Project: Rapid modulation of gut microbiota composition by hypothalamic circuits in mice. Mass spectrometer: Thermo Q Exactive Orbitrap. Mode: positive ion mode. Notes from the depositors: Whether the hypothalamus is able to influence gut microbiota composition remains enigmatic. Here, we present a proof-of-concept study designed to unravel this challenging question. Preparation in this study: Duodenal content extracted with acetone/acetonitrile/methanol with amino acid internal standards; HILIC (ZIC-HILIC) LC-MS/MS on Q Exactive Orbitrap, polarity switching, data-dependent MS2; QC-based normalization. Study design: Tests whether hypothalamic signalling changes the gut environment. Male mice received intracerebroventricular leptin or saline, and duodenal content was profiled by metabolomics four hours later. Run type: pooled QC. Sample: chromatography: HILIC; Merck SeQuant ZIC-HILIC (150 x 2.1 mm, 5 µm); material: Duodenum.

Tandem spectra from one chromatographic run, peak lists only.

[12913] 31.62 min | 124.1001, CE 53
High [> 30 %]: m/z 77.0914 / 79.0544 / 92.0030
Mid [10–30 %]: m/z 92.1227 / 95.0495

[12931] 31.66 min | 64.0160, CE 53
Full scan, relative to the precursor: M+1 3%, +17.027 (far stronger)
High [> 30 %]: m/z 59.5037 / 61.0682 / 64.0185

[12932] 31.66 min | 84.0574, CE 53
High [> 30 %]: m/z 53.0025 / 56.0498
Mid [10–30 %]: m/z 57.0506 / 59.0415

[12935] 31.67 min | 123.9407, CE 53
High [> 30 %]: m/z 77.0916 / 82.9455
Mid [10–30 %]: m/z 79.0540

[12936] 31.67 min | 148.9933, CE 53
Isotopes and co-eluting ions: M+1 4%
High [> 30 %]: m/z 59.3700 / 73.9602 / 89.3976 / 110.7758

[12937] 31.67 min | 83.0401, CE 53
High [> 30 %]: m/z 65.5189 / 66.7430 / 70.1600

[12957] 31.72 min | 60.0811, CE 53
High [> 30 %]: m/z 60.0811
Low [≤ 10 %]: m/z 60.0448

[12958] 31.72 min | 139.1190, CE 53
High [> 30 %]: m/z 92.0023 / 92.1102 / 93.0446 / 98.0601 / 121.0399
Mid [10–30 %]: m/z 88.9250 / 92.1010

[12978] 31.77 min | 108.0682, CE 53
High [> 30 %]: m/z 51.9551 / 62.9997

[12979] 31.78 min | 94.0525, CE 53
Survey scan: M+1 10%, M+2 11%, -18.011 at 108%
High [> 30 %]: m/z 52.0186 / 54.5704 / 92.0020

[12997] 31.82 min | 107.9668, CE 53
High [> 30 %]: m/z 62.9999 / 95.0951

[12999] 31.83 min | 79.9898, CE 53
High [> 30 %]: m/z 57.2922 / 57.5489 / 66.0921
